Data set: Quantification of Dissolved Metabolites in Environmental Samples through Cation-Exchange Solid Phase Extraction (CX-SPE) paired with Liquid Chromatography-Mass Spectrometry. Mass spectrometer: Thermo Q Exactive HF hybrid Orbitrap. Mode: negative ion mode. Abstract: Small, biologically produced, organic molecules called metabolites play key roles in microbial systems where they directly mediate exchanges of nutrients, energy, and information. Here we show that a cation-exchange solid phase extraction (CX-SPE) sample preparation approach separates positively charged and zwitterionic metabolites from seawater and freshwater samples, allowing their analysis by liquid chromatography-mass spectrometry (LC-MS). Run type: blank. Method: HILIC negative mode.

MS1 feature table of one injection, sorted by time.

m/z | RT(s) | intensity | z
137.071 | 19 | 3.9e4 | -
84.044 | 20 | 7.0e4 | -
166.014 | 20 | 3.5e4 | -
116.959 | 21 | 3.9e4 | -
250.145 | 21 | 3.8e4 | -
151.039 | 21 | 3.4e4 | -
61.005 | 22 | 3.9e4 | -
128.034 | 23 | 8.1e4 | -
421.170 | 23 | 3.6e4 | -
61.036 | 24 | 6.5e4 | -
100.039 | 26 | 2.1e5 | -
114.055 | 26 | 4.3e4 | -
386.183 | 26 | 4.1e4 | -
339.905 | 27 | 4.4e4 | -
235.953 | 28 | 3.5e4 | -
272.019 | 31 | 1.5e5 | -
167.053 | 31 | 1.1e5 | -
117.055 | 31 | 4.2e4 | -
211.063 | 31 | 3.8e4 | -
103.039 | 31 | 3.3e4 | -
61.018 | 33 | 1.3e5 | -
114.019 | 33 | 1.1e5 | -
108.056 | 34 | 2.4e5 | -
138.066 | 34 | 2.4e5 | -
177.078 | 34 | 2.1e5 | -
172.062 | 34 | 1.9e5 | -
108.019 | 34 | 1.6e5 | -
123.067 | 34 | 1.4e5 | -
210.078 | 34 | 8.6e4 | -
94.040 | 34 | 8.3e4 | -
66.017 | 34 | 5.3e4 | -
180.077 | 34 | 5.0e4 | -
176.057 | 34 | 4.3e4 | -
137.071 | 34 | 4.3e4 | -
187.073 | 34 | 4.2e4 | -
125.071 | 34 | 3.9e4 | -
216.089 | 34 | 1.0e5 | -
238.109 | 35 | 2.2e5 | -
61.116 | 35 | 1.7e5 | -
89.013 | 35 | 1.5e5 | -
212.131 | 35 | 6.3e4 | -
227.178 | 35 | 5.8e4 | -
230.105 | 35 | 4.5e4 | -
255.100 | 35 | 4.1e4 | -
136.862 | 35 | 3.5e4 | -
61.004 | 36 | 5.0e4 | -
61.017 | 38 | 2.3e5 | -
212.235 | 38 | 4.7e4 | -
273.077 | 38 | 3.8e4 | -
228.932 | 39 | 3.7e4 | -
116.933 | 40 | 1.8e5 | -
247.061 | 40 | 3.4e4 | -
188.939 | 41 | 7.1e4 | -
241.218 | 41 | 4.9e4 | -
179.057 | 41 | 4.3e4 | -
300.980 | 41 | 4.3e4 | -
285.271 | 42 | 4.9e4 | -
131.043 | 42 | 4.1e4 | -
252.100 | 42 | 4.0e4 | -
154.061 | 42 | 3.6e4 | -
147.030 | 42 | 3.5e4 | -
189.089 | 42 | 3.5e4 | -
167.053 | 43 | 1.2e5 | -
239.113 | 43 | 5.6e4 | -
227.170 | 43 | 4.2e4 | -
471.943 | 44 | 7.0e4 | -
103.039 | 46 | 4.2e4 | -
139.937 | 46 | 4.1e4 | -
212.134 | 47 | 5.8e4 | -
127.075 | 48 | 4.0e4 | -
237.090 | 49 | 5.2e4 | -
248.080 | 49 | 4.4e4 | -
218.105 | 49 | 4.0e4 | -
225.077 | 49 | 3.4e4 | -
170.046 | 49 | 4.1e4 | -
184.109 | 50 | 5.7e4 | -
176.057 | 51 | 4.8e4 | -
201.089 | 51 | 4.6e4 | -
76.003 | 51 | 4.1e4 | -
178.062 | 51 | 3.9e4 | -
93.018 | 51 | 3.4e4 | -
214.109 | 51 | 3.4e4 | -
172.142 | 52 | 3.4e4 | -
166.014 | 53 | 3.5e4 | -
312.012 | 54 | 6.9e4 | -
227.160 | 54 | 4.8e4 | -
139.975 | 54 | 3.6e4 | -
421.170 | 54 | 3.5e4 | -
264.006 | 54 | 3.3e4 | -
74.961 | 55 | 3.3e4 | -
61.116 | 59 | 1.3e5 | -
157.086 | 59 | 3.8e4 | -
243.100 | 60 | 5.8e4 | -
269.103 | 60 | 3.8e4 | -
66.017 | 60 | 3.6e4 | -
241.085 | 60 | 3.5e4 | -
110.939 | 60 | 3.4e4 | -
265.157 | 61 | 4.9e4 | -
227.154 | 64 | 4.8e4 | -
379.138 | 64 | 3.3e4 | -
69.008 | 65 | 1.5e5 | -
94.040 | 65 | 4.9e4 | -
201.089 | 65 | 4.1e4 | -
215.105 | 65 | 3.3e4 | -
135.067 | 66 | 1.3e5 | -
61.017 | 66 | 1.2e5 | -
225.089 | 66 | 9.4e4 | -
230.105 | 66 | 4.0e4 | -
226.181 | 66 | 3.7e4 | -
63.991 | 66 | 3.5e4 | -
255.100 | 66 | 3.4e4 | -
176.094 | 66 | 3.4e4 | -
61.027 | 66 | 7.4e4 | -
420.170 | 66 | 4.6e4 | -
215.093 | 66 | 3.9e4 | -
250.145 | 66 | 3.6e4 | -
167.053 | 68 | 1.3e5 | -
211.912 | 68 | 5.7e4 | -
227.149 | 68 | 5.2e4 | -
61.017 | 69 | 2.0e5 | -
61.116 | 69 | 1.5e5 | -
233.155 | 70 | 5.6e4 | -
254.104 | 70 | 3.8e4 | -
135.035 | 70 | 3.7e4 | -
87.008 | 71 | 1.7e5 | -
167.053 | 71 | 1.1e5 | -
275.093 | 71 | 3.5e4 | -
63.961 | 71 | 3.4e4 | -
212.016 | 72 | 7.2e4 | -
61.005 | 72 | 3.8e4 | -
93.008 | 73 | 2.4e5 | -
141.000 | 73 | 1.6e5 | -
198.078 | 73 | 1.5e5 | -
237.090 | 73 | 5.7e4 | -
471.943 | 73 | 5.7e4 | -
227.146 | 73 | 5.2e4 | -
227.105 | 73 | 5.1e4 | -
197.083 | 73 | 4.0e4 | -
241.084 | 73 | 3.7e4 | -
421.169 | 73 | 3.6e4 | -
158.016 | 73 | 3.5e4 | -
149.046 | 74 | 1.4e5 | -
76.987 | 74 | 1.0e5 | -
191.093 | 74 | 7.0e4 | -
76.003 | 74 | 6.6e4 | -
94.004 | 74 | 5.5e4 | -
200.057 | 74 | 5.1e4 | -
210.113 | 74 | 4.3e4 | -
93.019 | 74 | 3.9e4 | -
226.073 | 74 | 3.3e4 | -
108.019 | 75 | 1.4e5 | -
212.131 | 75 | 7.9e4 | -
218.105 | 75 | 5.0e4 | -
122.054 | 75 | 3.6e4 | -
96.044 | 75 | 3.5e4 | -
115.050 | 76 | 5.0e4 | -
93.028 | 76 | 3.6e4 | -
297.154 | 78 | 2.1e5 | 1
97.003 | 78 | 4.0e4 | -
212.235 | 78 | 3.9e4 | -
277.145 | 78 | 3.8e4 | -
162.030 | 78 | 3.5e4 | -
340.203 | 78 | 3.3e4 | -
265.148 | 79 | 1.5e5 | -
141.000 | 79 | 1.5e5 | -
212.017 | 79 | 8.4e4 | -
167.836 | 79 | 7.8e4 | -
168.030 | 79 | 4.6e4 | -
286.913 | 79 | 3.9e4 | -
61.116 | 81 | 1.5e5 | -
61.027 | 81 | 6.5e4 | -
213.186 | 82 | 5.6e4 | -
386.183 | 82 | 4.0e4 | -
235.953 | 82 | 4.8e4 | -
293.176 | 83 | 1.8e5 | 1
165.040 | 83 | 1.4e5 | -
239.129 | 83 | 1.0e5 | -
322.875 | 83 | 7.6e4 | -
313.079 | 83 | 4.0e4 | -
119.043 | 83 | 3.7e4 | -
149.009 | 83 | 3.6e4 | -
324.873 | 84 | 8.4e4 | -
320.877 | 84 | 5.4e4 | -
272.977 | 84 | 5.4e4 | -
274.975 | 84 | 5.2e4 | -
61.004 | 84 | 4.5e4 | -
328.156 | 84 | 4.3e4 | -
248.080 | 84 | 3.9e4 | -
218.105 | 85 | 3.5e4 | -
242.966 | 86 | 1.4e5 | -
185.154 | 86 | 1.2e5 | -
244.964 | 86 | 1.2e5 | -
61.998 | 86 | 6.6e4 | -
364.886 | 86 | 3.6e4 | -
256.982 | 87 | 1.1e5 | -
187.133 | 87 | 1.0e5 | -
258.980 | 87 | 9.2e4 | -
308.941 | 87 | 5.7e4 | -
332.896 | 87 | 5.6e4 | -
149.083 | 87 | 5.0e4 | -
